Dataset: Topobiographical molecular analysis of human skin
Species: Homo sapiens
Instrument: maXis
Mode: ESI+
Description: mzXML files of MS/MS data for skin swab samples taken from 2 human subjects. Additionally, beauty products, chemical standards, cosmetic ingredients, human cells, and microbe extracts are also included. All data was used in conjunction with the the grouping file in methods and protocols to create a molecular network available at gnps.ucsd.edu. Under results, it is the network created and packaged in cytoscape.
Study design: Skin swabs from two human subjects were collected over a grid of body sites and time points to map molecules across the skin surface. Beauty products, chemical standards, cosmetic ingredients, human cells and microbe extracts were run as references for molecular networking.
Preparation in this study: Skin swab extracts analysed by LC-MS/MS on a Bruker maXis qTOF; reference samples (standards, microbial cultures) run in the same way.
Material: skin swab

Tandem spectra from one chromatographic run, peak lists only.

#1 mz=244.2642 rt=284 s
(104.0782 6) | (139.0141 5) | (160.9875 8) | (171.0514 6)
(183.1733 5) | (183.9680 5) | (198.1851 6) | (201.9647 6)
(202.1031 5) | (207.1369 6) | (227.1385 5) | (244.2614 100)

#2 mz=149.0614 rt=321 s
(105.0340 26) | (106.0356 11) | (149.0594 100)

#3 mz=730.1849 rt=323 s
(105.0324 15) | (131.0854 8) | (149.0608 18) | (160.9901 16)
(179.0037 6) | (215.0230 19) | (234.0309 10) | (258.0430 9)
(283.0536 11) | (312.0416 8) | (337.1048 23) | (338.1067 9)
(353.0831 8) | (416.0605 28) | (417.0613 14) | (418.0652 6)
(434.0710 100) | (435.0807 27) | (436.0785 14) | (519.0097 11)
(711.4203 8) | (726.2961 9) | (730.1840 7)

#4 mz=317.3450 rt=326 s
(105.0334 24) | (141.1318 15) | (149.0578 100) | (150.0650 18)
(151.1456 15) | (155.1486 17) | (179.1487 19) | (238.1180 14)
(245.2217 14) | (267.1343 17) | (281.2514 20) | (297.2594 14)
(315.2859 14)

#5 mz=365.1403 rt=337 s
(363.1550 100) | (365.1353 18)

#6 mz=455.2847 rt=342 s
(103.0241 11) | (117.0744 9) | (140.0168 8) | (173.0909 8)
(189.0950 9) | (229.2107 8) | (235.1331 7) | (237.1434 9)
(257.2468 8) | (266.1075 45) | (267.1152 13) | (277.1501 6)
(285.2796 17) | (287.2871 8) | (337.2525 9) | (347.3272 8)
(360.2584 7) | (365.1998 8) | (384.7756 10) | (386.9313 9)
(393.1352 7) | (397.1070 9) | (397.1743 7) | (414.2723 8)
(420.1579 9) | (432.1752 10) | (437.2490 8) | (453.3246 5)
(455.2817 100)

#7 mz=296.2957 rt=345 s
(95.0869 6) | (109.1062 7) | (117.0904 6) | (117.9991 5)
(123.1136 9) | (124.1238 5) | (125.1359 6) | (131.1081 5)
(154.1324 5) | (163.1417 9) | (177.0896 6) | (177.1637 7)
(199.0957 5) | (215.1972 7) | (219.2086 10) | (221.2221 5)
(226.1119 5) | (237.2261 7) | (239.2377 24) | (240.2419 15)
(256.8976 5) | (257.2473 98) | (258.2516 16) | (275.2570 35)
(276.2558 6) | (278.9309 6) | (296.2937 100)

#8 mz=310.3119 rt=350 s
(142.9373 7) | (189.1355 6) | (193.1237 5) | (211.9864 5)
(245.9645 5) | (249.0083 7) | (253.2016 6) | (271.2645 6)
(275.1927 6) | (280.2984 8) | (286.7515 6) | (291.1823 5)
(292.2893 7) | (310.3097 100)

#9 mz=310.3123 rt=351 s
(95.0859 7) | (111.1155 8) | (121.1011 8) | (149.1358 8)
(211.9789 9) | (247.1733 7) | (248.0055 7) | (251.1999 6)
(253.2531 5) | (263.1975 6) | (263.9755 12) | (280.3006 10)
(292.2983 10) | (293.2896 9) | (305.1090 8) | (310.3083 100)

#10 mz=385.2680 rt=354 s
(105.0663 8) | (114.9160 7) | (120.0924 7) | (141.0869 7)
(143.0803 7) | (149.1236 8) | (159.0911 8) | (163.0094 7)
(182.1179 18) | (183.1195 7) | (195.1626 7) | (204.1007 7)
(232.9463 7) | (234.1677 7) | (283.1304 7) | (291.9021 7)
(311.1938 6) | (341.2487 7) | (350.0523 7) | (360.2471 11)
(367.3362 8) | (368.3602 8) | (383.2017 7) | (383.3111 6)
(383.3455 9) | (385.2660 100)

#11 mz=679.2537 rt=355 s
(105.0357 6) | (107.0359 8) | (140.0804 6) | (143.1038 5)
(147.0454 6) | (148.0525 6) | (208.0622 6) | (267.1929 6)
(279.1302 6) | (282.9498 5) | (288.1438 6) | (333.2083 6)
(337.1037 85) | (337.1538 5) | (337.1638 4) | (338.1073 19)
(338.1879 6) | (339.1087 7) | (341.2368 6) | (354.1599 5)
(365.1346 100) | (366.1354 22) | (367.1393 6) | (388.9129 5)
(391.1943 5) | (437.1785 5) | (497.2832 14) | (500.2804 5)
(517.3034 6) | (530.2393 5) | (548.0909 5) | (561.8986 7)
(641.3520 5) | (651.5856 6) | (663.4423 6)

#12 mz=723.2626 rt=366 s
(365.1325 6) | (381.1087 100) | (381.3006 4) | (382.1102 21)
(383.1081 13)

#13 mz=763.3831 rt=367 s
(146.9867 5) | (365.1349 20) | (366.1390 6) | (421.2316 100)
(422.2356 19) | (437.0823 5)

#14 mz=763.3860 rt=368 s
(141.0939 5) | (146.9787 9) | (179.1459 6) | (199.1237 8)
(205.0930 6) | (215.0163 11) | (227.1204 5) | (239.1530 5)
(243.1915 6) | (273.1862 7) | (307.2762 6) | (321.1432 5)
(321.1824 6) | (327.1604 6) | (331.2186 5) | (346.0461 5)
(365.1355 29) | (366.1373 16) | (375.2875 5) | (406.7486 7)
(419.0800 9) | (419.1855 5) | (420.1821 5) | (421.2310 100)
(422.2322 45) | (423.0989 9) | (423.2356 12) | (435.0838 8)
(436.0841 5) | (438.0474 7) | (556.8807 6) | (743.3656 5)
(751.4045 6) | (760.2429 5)

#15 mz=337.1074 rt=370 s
(120.0816 7) | (127.1501 8) | (151.1505 8) | (158.9633 7)
(245.2268 9) | (257.1176 7) | (257.2420 8) | (295.2201 7)
(299.0653 7) | (301.2768 8) | (335.2205 14) | (337.1043 100)

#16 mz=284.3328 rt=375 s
(102.0898 4) | (103.0749 10) | (109.1031 3) | (112.0778 3)
(139.1125 4) | (149.1306 4) | (153.1292 5) | (154.1719 3)
(159.1362 7) | (167.1758 4) | (173.1574 5) | (181.0858 4)
(181.1634 4) | (187.1692 4) | (190.1704 3) | (209.1853 3)
(215.2004 6) | (218.1941 4) | (248.2413 3) | (257.1398 4)
(261.2419 3) | (265.2563 4) | (284.3304 100)

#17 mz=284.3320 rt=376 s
(97.1021 6) | (103.0745 7) | (109.1004 5) | (115.0759 6)
(125.0931 6) | (135.1153 6) | (149.0216 6) | (151.1455 6)
(153.1270 7) | (163.1464 6) | (205.1814 6) | (215.1993 6)
(216.2034 6) | (219.1908 8) | (230.8601 6) | (233.2345 6)
(235.8714 6) | (251.1557 6) | (284.3286 100)

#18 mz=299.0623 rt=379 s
(103.0806 9) | (109.0995 9) | (117.0916 7) | (121.0968 7)
(123.1170 5) | (125.0959 9) | (133.0824 8) | (135.1246 12)
(145.0679 9) | (164.1537 9) | (169.1171 9) | (179.1460 8)
(187.1448 17) | (201.1814 6) | (214.1689 7) | (221.2237 15)
(227.1385 9) | (239.2354 17) | (257.2457 100) | (258.2525 38)
(259.2520 7) | (275.2543 24) | (276.2649 14) | (279.2332 17)
(280.2340 8) | (281.0451 13) | (297.2234 5) | (299.0595 8)

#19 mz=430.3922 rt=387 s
(105.0357 3) | (154.9333 4) | (172.1140 4) | (191.0695 3)
(197.0225 4) | (203.1106 4) | (221.1114 3) | (233.1197 9)
(234.1160 3) | (235.1224 4) | (305.1750 3) | (311.2943 42)
(312.2939 7) | (323.1655 3) | (325.3371 4) | (326.2443 4)
(349.1118 4) | (351.1497 3) | (369.1711 4) | (370.1617 2)
(389.3326 4) | (395.2906 4) | (401.1785 3) | (410.1814 6)
(411.3629 4) | (413.3824 4) | (425.1611 3) | (428.3129 3)
(428.3688 3) | (430.3875 100)

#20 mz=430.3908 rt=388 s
(97.1041 5) | (101.0100 4) | (103.0504 5) | (191.0764 5)
(213.1054 4) | (233.1184 13) | (234.1191 6) | (262.2696 5)
(277.8761 4) | (285.0037 4) | (311.2937 45) | (311.3341 4)
(312.2954 7) | (324.2257 4) | (325.3221 5) | (358.2570 3)
(406.1357 4) | (408.5032 4) | (413.3665 6) | (423.1384 5)
(428.3697 4) | (430.3858 100)

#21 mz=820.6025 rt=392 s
(133.0825 6) | (134.0936 6) | (155.1066 7) | (161.1162 6)
(221.1402 6) | (239.9379 6) | (257.2516 5) | (259.0532 6)
(283.1606 6) | (345.2887 6) | (355.2308 6) | (366.9955 5)
(369.1583 6) | (413.2627 6) | (419.1765 6) | (465.0199 5)
(474.3710 4) | (625.1890 7) | (679.0046 6) | (706.0480 6)
(731.1982 6) | (777.0444 5) | (779.0409 6) | (784.4608 7)
(788.5591 6) | (796.4958 6) | (803.5807 20) | (804.5776 13)
(817.4368 5) | (817.9948 5) | (820.5984 100)

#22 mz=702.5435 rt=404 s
(141.1105 51) | (155.0817 39) | (156.9965 43) | (163.0804 45)
(184.0731 37) | (203.1814 53) | (203.9047 43) | (205.1643 43)
(213.1140 41) | (221.1408 74) | (222.1383 43) | (225.0607 49)
(235.1453 43) | (245.0181 45) | (283.2581 86) | (315.8954 37)
(348.8294 37) | (407.2501 37) | (450.1728 39) | (472.6954 45)
(473.3224 43) | (486.3264 45) | (503.3297 49) | (625.3527 37)
(642.4569 41) | (685.5115 100) | (686.5091 39) | (687.5228 27)
(699.3610 27) | (700.3359 29)

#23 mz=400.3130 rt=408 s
(111.0049 15) | (148.0452 19) | (172.1114 15) | (185.0793 18)
(190.9857 14) | (193.1929 17) | (200.1492 14) | (213.0752 16)
(217.0323 18) | (232.2096 14) | (259.1515 14) | (292.1978 14)
(311.2887 23) | (335.8448 15) | (339.2659 14) | (346.2981 17)
(352.8553 15) | (353.1691 14) | (381.7942 15) | (398.0666 15)
(400.3113 100)

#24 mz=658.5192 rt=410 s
(122.0592 59) | (133.0862 56) | (166.9806 54) | (177.1056 80)
(183.2111 63) | (221.1368 78) | (265.1637 32) | (283.2623 83)
(298.2202 46) | (310.2811 61) | (315.2990 39) | (334.9563 46)
(337.1072 44) | (459.2820 49) | (460.2829 41) | (462.9300 46)
(495.2636 46) | (541.3163 51) | (641.4817 100) | (642.4928 98)

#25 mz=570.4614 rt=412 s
(133.0856 26) | (174.9056 9) | (177.1187 8) | (221.1379 14)
(222.1502 10) | (251.1589 9) | (268.1556 8) | (271.2579 7)
(272.2689 10) | (283.1819 11) | (309.1940 10) | (314.2650 8)
(315.2890 14) | (317.1334 9) | (327.1965 8) | (353.2091 8)
(371.2269 16) | (372.2332 14) | (422.7987 8) | (486.1203 9)
(527.9844 8) | (528.0255 9) | (528.9945 9) | (529.9781 8)
(552.7317 9) | (553.3607 7) | (553.4304 57) | (554.1505 7)
(554.4329 34) | (555.4380 8) | (567.3635 5) | (570.4568 100)

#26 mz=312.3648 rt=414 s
(105.0336 6) | (111.1179 7) | (148.1201 6) | (149.0583 19)
(187.1202 5) | (203.1360 5) | (205.1814 5) | (209.0498 5)
(212.1485 6) | (223.1707 7) | (227.2360 4) | (244.0200 6)
(272.9596 6) | (275.1945 5) | (296.1018 6) | (296.2592 5)
(312.3610 100)

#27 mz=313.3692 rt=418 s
(105.0377 32) | (106.0364 28) | (116.0719 32) | (132.1002 23)
(135.1176 23) | (149.0565 54) | (170.0128 31) | (178.0937 24)
(179.1433 32) | (291.9053 27) | (302.0708 26) | (311.2531 39)
(313.3649 100)

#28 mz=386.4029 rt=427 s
(130.0880 8) | (131.1059 11) | (132.9976 9) | (246.8983 10)
(252.2345 9) | (280.0609 12) | (324.3264 7) | (338.3897 7)
(349.3532 9) | (350.3734 7) | (367.3365 6) | (368.3220 8)
(368.3867 100) | (369.3919 18) | (370.3968 18) | (384.2648 9)
(384.3297 16)

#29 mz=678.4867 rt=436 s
(112.0861 31) | (135.1129 30) | (197.0082 24) | (228.8976 22)
(231.0624 24) | (248.8670 24) | (267.2706 24) | (311.2934 43)
(329.2186 24) | (362.2949 23) | (365.1338 54) | (373.9174 25)
(391.0758 22) | (507.2723 22) | (533.2737 22) | (561.8837 22)
(663.4498 35) | (676.4985 22) | (678.4862 100)

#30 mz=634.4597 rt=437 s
(111.1179 30) | (133.0846 39) | (139.0257 24) | (145.0653 24)
(149.1332 27) | (159.1160 24) | (168.1281 23) | (205.1642 25)
(217.1028 24) | (283.2596 24) | (309.0666 24) | (309.1284 23)
(311.2932 30) | (337.1046 27) | (401.2975 25) | (403.3113 24)
(413.3025 24) | (448.4825 27) | (453.2532 16) | (461.3052 24)
(513.7681 28) | (515.4053 23) | (520.5547 23) | (525.2784 25)
(568.3683 23) | (592.1311 23) | (598.0579 23) | (612.7530 28)
(614.5003 17) | (626.9392 24) | (628.0947 27) | (628.7277 35)
(631.5003 35) | (632.4109 23) | (634.4540 100)

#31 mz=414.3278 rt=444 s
(133.1030 24) | (150.9890 27) | (233.1244 18) | (247.2450 21)
(279.2694 30) | (294.9328 21) | (371.1890 23) | (414.3272 100)

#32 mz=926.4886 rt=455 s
(107.0473 6) | (135.0801 21) | (136.0848 7) | (173.0950 9)
(191.1049 21) | (192.1117 6) | (227.9272 7) | (245.0056 5)
(247.9317 9) | (267.1428 5) | (320.9196 9) | (321.9302 12)
(341.9353 5) | (359.9439 5) | (389.9838 5) | (412.9350 5)
(431.9487 6) | (432.9374 5) | (453.9487 6) | (455.9280 6)
(545.9425 6) | (565.9654 5) | (586.9793 5) | (675.9835 6)
(677.9709 12) | (678.9816 5) | (789.9881 20) | (790.9897 11)
(791.9955 5) | (807.9859 5) | (891.4922 5) | (910.4673 5)
(922.0097 81) | (923.0140 100) | (924.0134 27) | (926.4813 27)

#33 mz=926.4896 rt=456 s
(135.0793 8) | (177.9797 5) | (191.1037 10) | (191.1423 6)
(230.9162 5) | (233.1709 5) | (238.9527 6) | (240.9644 5)
(246.9176 7) | (247.9326 13) | (248.9095 6) | (249.0085 11)
(256.9679 6) | (319.9372 10) | (321.9243 8) | (325.1809 6)
(330.9692 6) | (341.9319 7) | (431.9485 6) | (433.9399 9)
(451.9641 7) | (454.9424 6) | (543.9775 7) | (545.9504 6)
(565.9606 15) | (658.9634 7) | (677.9752 10) | (678.9854 8)
(759.3929 6) | (770.9796 8) | (789.9907 10) | (790.9850 7)
(922.0105 100) | (923.0153 94) | (924.0187 47) | (926.4896 16)

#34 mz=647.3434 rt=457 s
(109.0632 4) | (131.0717 4) | (142.9349 4) | (147.9871 4)
(151.9704 4) | (157.0862 4) | (195.0626 4) | (225.0369 4)
(233.0706 4) | (251.1211 4) | (265.1113 8) | (283.1169 5)
(283.1805 4) | (309.1263 4) | (311.2903 6) | (331.1729 9)
(331.2151 4) | (337.0969 5) | (347.1922 4) | (363.7877 4)
(381.1959 4) | (407.8240 4) | (518.6606 5) | (527.3950 23)
(528.3908 9) | (567.4423 5) | (568.3801 8) | (568.4745 5)
(584.4062 4) | (602.4191 9) | (603.4294 4) | (625.4288 8)
(636.9449 7) | (640.4175 4) | (645.4625 8) | (647.3394 100)

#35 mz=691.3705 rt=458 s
(155.1807 6) | (181.9509 6) | (195.0597 6) | (196.1358 6)
(203.1501 9) | (205.1471 7) | (230.0843 6) | (235.1329 7)
(239.0932 10) | (243.1066 6) | (247.0918 7) | (282.2677 7)
(287.1450 6) | (287.1723 9) | (301.0418 7) | (315.1818 6)
(331.1714 8) | (337.1135 10) | (408.7920 6) | (433.3458 6)
(461.3010 6) | (497.2693 6) | (523.3642 6) | (567.3864 7)
(571.4194 32) | (572.4193 6) | (588.4600 6) | (589.4126 9)
(590.4349 10) | (632.2673 6) | (670.4979 9) | (678.9623 6)
(688.9142 7) | (688.9507 6) | (689.4648 6) | (691.3649 100)

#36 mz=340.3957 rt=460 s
(98.9741 6) | (105.0336 6) | (111.0446 6) | (123.1157 7)
(163.0763 6) | (171.1293 6) | (177.1133 6) | (338.1076 21)
(340.3943 100)

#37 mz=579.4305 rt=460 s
(97.0648 7) | (107.0852 6) | (117.0945 5) | (127.1522 8)
(133.0839 6) | (150.1328 6) | (158.9857 6) | (220.2133 7)
(250.2490 6) | (276.1583 6) | (295.6777 7) | (310.2772 6)
(332.1817 8) | (369.8917 6) | (389.1949 6) | (403.8906 8)
(408.3138 6) | (430.3376 7) | (535.1902 6) | (562.9306 6)
(570.9183 16) | (570.9689 6) | (571.4112 7) | (571.9194 6)
(579.4230 100)

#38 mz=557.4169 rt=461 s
(102.0637 8) | (133.0849 19) | (177.1610 14) | (188.1033 8)
(207.0299 11) | (223.0625 9) | (224.0669 9) | (226.0471 12)
(227.0260 16) | (243.1512 9) | (261.1340 8) | (262.1148 8)
(282.0541 8) | (283.1819 8) | (283.2655 12) | (301.1765 8)
(311.2516 8) | (355.0669 15) | (356.0728 19) | (359.3154 8)
(371.0985 64) | (372.0974 30) | (373.0999 8) | (384.2530 8)
(419.8440 10) | (420.2026 8) | (469.2479 8) | (499.3753 8)
(539.4348 9) | (548.8984 52) | (549.4011 12) | (549.9034 8)
(550.4055 8) | (551.3751 12) | (554.4656 21) | (557.4145 100)

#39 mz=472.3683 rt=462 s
(109.1026 18) | (119.0857 19) | (167.1038 24) | (190.0964 21)
(217.0912 21) | (217.1967 18) | (230.8540 21) | (239.0977 19)
(249.1464 18) | (284.2621 17) | (285.2782 19) | (287.2432 22)
(287.2938 23) | (311.2692 25) | (315.2031 18) | (406.7807 18)
(407.1577 21) | (427.3651 21) | (430.2264 22) | (452.3881 16)
(453.3321 28) | (455.3296 20) | (470.8212 33) | (472.3703 100)

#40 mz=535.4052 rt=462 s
(124.0794 7) | (133.0828 6) | (133.1030 8) | (155.1804 5)
(177.1133 11) | (200.0140 6) | (221.1380 5) | (245.0678 8)
(331.2077 7) | (346.7418 8) | (367.1399 6) | (415.2694 9)
(444.7893 6) | (471.1878 7) | (472.1810 6) | (496.8129 6)
(497.1985 6) | (515.2565 6) | (515.5093 6) | (515.9111 6)
(516.3448 7) | (517.4179 5) | (518.3707 7) | (520.5322 7)
(521.0312 6) | (526.5917 8) | (526.8866 48) | (527.3836 32)
(527.6417 7) | (527.8786 15) | (527.9522 7) | (529.3632 38)
(529.8651 12) | (530.8754 7) | (535.4020 100)
